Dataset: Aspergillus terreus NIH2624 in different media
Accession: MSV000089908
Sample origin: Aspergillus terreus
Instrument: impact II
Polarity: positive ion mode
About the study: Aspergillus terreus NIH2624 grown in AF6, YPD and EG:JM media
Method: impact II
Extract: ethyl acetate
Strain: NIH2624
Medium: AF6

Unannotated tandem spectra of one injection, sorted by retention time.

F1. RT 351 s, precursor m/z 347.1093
165.0484 ... 47
181.0438 ... 254
249.0349 ... 999
250.0384 ... 113
267.0458 ... 56

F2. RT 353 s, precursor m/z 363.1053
181.0437 ... 976
182.0467 ... 109
247.0544 ... 80
249.0349 ... 999
250.0378 ... 153
257.0764 ... 75
267.0458 ... 100
286.0755 ... 47
313.0675 ... 57
345.0928 ... 51

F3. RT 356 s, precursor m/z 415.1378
269.0769 ... 999
270.0801 ... 253
283.0933 ... 116
286.0795 ... 519
287.0864 ... 229
311.0886 ... 53
329.0986 ... 379
330.1022 ... 106
356.1209 ... 54
357.1281 ... 92

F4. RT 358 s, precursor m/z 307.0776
177.0486 ... 190
181.0437 ... 999
203.0283 ... 112
205.0439 ... 281
223.0545 ... 312
247.0555 ... 514
249.0349 ... 724
257.0765 ... 426
258.0798 ... 239
265.0670 ... 118

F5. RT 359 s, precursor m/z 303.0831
177.0486 ... 132
181.0434 ... 500
205.0444 ... 163
223.0556 ... 166
247.0555 ... 307
249.0349 ... 410
257.0766 ... 999
258.0798 ... 174
265.0671 ... 73
301.1036 ... 66

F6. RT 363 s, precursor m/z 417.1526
181.0438 ... 237
269.0770 ... 999
270.0842 ... 224
273.0714 ... 217
286.0790 ... 277
287.0873 ... 195
301.0653 ... 355
329.0634 ... 253
329.0990 ... 304
357.0537 ... 198

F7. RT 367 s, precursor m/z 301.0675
151.0689 ... 347
163.0690 ... 404
223.1069 ... 275
226.0938 ... 999
241.1176 ... 517
254.0892 ... 570
255.0965 ... 213
257.0755 ... 279
269.1133 ... 492
271.0937 ... 211

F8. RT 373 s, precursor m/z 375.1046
179.0285 ... 376
181.0434 ... 999
195.0233 ... 634
205.0428 ... 482
227.0647 ... 455
257.0730 ... 444
265.0831 ... 379
269.0768 ... 450
270.0843 ... 579
271.0957 ... 398

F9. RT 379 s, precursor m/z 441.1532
151.0695 ... 135
181.0430 ... 265
249.0348 ... 999
250.0378 ... 132
299.0885 ... 294
314.0642 ... 137
316.0899 ... 202
359.1095 ... 176
371.1095 ... 236
397.1226 ... 178

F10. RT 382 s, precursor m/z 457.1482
151.0688 ... 423
301.1029 ... 284
310.0791 ... 263
311.0872 ... 449
337.1037 ... 617
396.1184 ... 635
397.1249 ... 999
398.1280 ... 320
414.1280 ... 670
415.1337 ... 269

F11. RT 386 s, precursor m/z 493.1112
269.0769 ... 79
270.0839 ... 74
297.0717 ... 153
298.0796 ... 999
299.0835 ... 195
315.0829 ... 300
316.0857 ... 59

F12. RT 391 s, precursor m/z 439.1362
151.0687 ... 244
189.0852 ... 999
190.0887 ... 205
203.0289 ... 419
249.0358 ... 182
255.0601 ... 178
275.0656 ... 203
283.0558 ... 186
333.1086 ... 269
345.1089 ... 338
